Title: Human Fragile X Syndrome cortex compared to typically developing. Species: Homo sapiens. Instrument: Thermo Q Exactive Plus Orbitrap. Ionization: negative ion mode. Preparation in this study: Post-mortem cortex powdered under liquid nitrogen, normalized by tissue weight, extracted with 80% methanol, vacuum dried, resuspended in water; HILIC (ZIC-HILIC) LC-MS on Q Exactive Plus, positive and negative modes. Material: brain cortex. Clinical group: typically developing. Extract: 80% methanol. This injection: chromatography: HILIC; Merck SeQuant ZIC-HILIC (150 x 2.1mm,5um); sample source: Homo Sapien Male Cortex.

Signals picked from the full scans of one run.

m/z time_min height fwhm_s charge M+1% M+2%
102.055 6.54 5.8e5 7 1 5 -
129.018 6.54 4.2e5 6 - - -
108.019 6.56 7.6e5 10 - - -
344.067 6.56 4.2e5 20 1 12 -
116.071 6.64 1.0e7 22 1 6 -
173.007 6.64 5.9e5 27 - - -
102.055 6.66 5.8e5 7 - - -
151.025 6.68 4.6e7 27 1 6 -
108.019 6.68 8.6e5 7 1 6 -
152.022 6.68 7.0e5 27 1 7 -
325.042 6.69 8.3e5 17 1 10 2
89.023 6.73 1.3e7 6 - - -
152.995 6.73 1.8e6 19 - - -
76.969 6.76 9.1e5 9 - - -
108.019 6.76 7.8e5 11 - - -
129.018 6.80 8.8e5 24 - - -
191.019 6.80 6.2e5 27 1 7 -
102.055 6.83 6.5e5 9 - - -
112.050 6.85 1.7e6 9 - - -
282.085 6.85 1.1e6 20 1 12 -
114.055 6.88 5.8e6 19 1 6 -
76.969 6.88 9.5e5 7 - - -
106.040 6.90 1.3e6 7 - - -
107.035 6.90 4.4e5 7 - - -
93.033 6.97 1.4e6 132 - - -
179.055 6.97 1.1e6 17 1 16 -
204.087 6.97 7.6e5 16 - - -
259.130 6.97 4.6e5 20 1 12 -
354.032 7.00 1.1e6 13 1 13 7
180.066 7.02 1.9e7 17 1 10 1
383.123 7.02 1.8e6 13 1 21 4
202.048 7.02 5.7e5 23 - - -
401.157 7.02 7.7e5 16 - - -
245.114 7.02 5.9e5 28 - - -
112.050 7.04 1.6e6 11 - - -
105.018 7.04 1.6e6 17 - - -
265.074 7.04 1.3e6 12 1 10 2
106.040 7.04 1.2e6 6 - - -
175.072 7.04 7.0e5 22 - - -
222.044 7.04 6.6e5 16 - - -
102.055 7.04 5.7e5 13 - - -
333.012 7.04 5.2e5 14 - - -
311.116 7.07 9.3e5 13 1 12 2
151.060 7.09 2.8e6 20 1 6 -
149.045 7.09 6.5e5 20 1 6 -
283.069 7.11 1.6e6 16 1 11 -
369.099 7.11 5.6e5 15 1 14 5
89.023 7.14 1.6e7 7 - - -
112.050 7.14 1.6e6 33 - - -
76.969 7.14 9.3e5 19 - - -
205.082 7.14 5.3e5 22 - - -
166.053 7.14 5.2e5 19 - - -
101.023 7.16 4.5e5 6 - - -
295.084 7.19 6.9e5 14 1 10 -
383.114 7.21 9.3e5 14 1 16 -
172.957 7.21 4.6e5 48 - - -
89.023 7.23 1.2e7 9 - - -
106.040 7.23 1.7e6 6 - - -
107.035 7.23 6.2e5 6 - - -
109.040 7.23 4.3e5 6 - - -
171.077 7.23 4.0e5 24 - - -
166.053 7.31 5.2e5 22 - - -
102.055 7.33 6.9e5 9 - - -
135.029 7.38 1.7e7 20 1 4 1
664.119 7.41 4.0e5 22 - - -
239.003 7.43 4.1e5 19 1 4 -
323.079 7.45 1.2e6 13 1 12 3
102.055 7.52 8.6e5 16 - - -
413.072 7.53 6.8e5 12 1 11 3
167.020 7.55 1.9e7 19 1 6 1
89.023 7.55 1.1e7 7 - - -
245.043 7.55 8.4e6 13 1 7 2
335.050 7.55 4.3e6 13 1 9 2
89.023 7.62 1.3e7 9 - - -
94.979 7.62 2.4e6 55 - - -
325.095 7.62 1.0e6 16 1 12 -
252.055 7.62 6.5e5 13 1 10 4
369.121 7.62 5.8e5 12 1 13 -
76.969 7.64 9.7e5 9 - - -
106.040 7.67 1.0e6 12 1 7 -
179.055 7.67 5.6e5 23 1 7 7
107.035 7.67 4.1e5 10 - - -
181.071 7.72 1.0e7 17 1 7 1
145.013 7.77 4.5e5 7 - - -
371.137 7.81 3.5e6 19 1 13 3
355.106 7.81 9.5e5 13 1 13 -
370.140 7.81 8.8e5 18 - - -
118.050 7.84 1.8e6 6 - - -
290.088 7.84 1.1e6 13 1 13 2
189.087 7.84 9.0e5 17 1 8 -
119.034 7.84 7.0e5 6 - - -
102.055 7.84 5.9e5 10 - - -
87.007 7.84 4.3e5 9 - - -
89.023 7.86 1.3e7 7 - - -
217.048 7.86 8.7e6 16 1 6 35
285.046 7.87 6.1e5 14 - - -
399.132 7.89 2.3e6 16 1 15 4
398.135 7.89 5.8e5 17 - - -
129.018 7.89 5.5e5 7 - - -
429.142 7.89 7.6e5 13 1 16 4
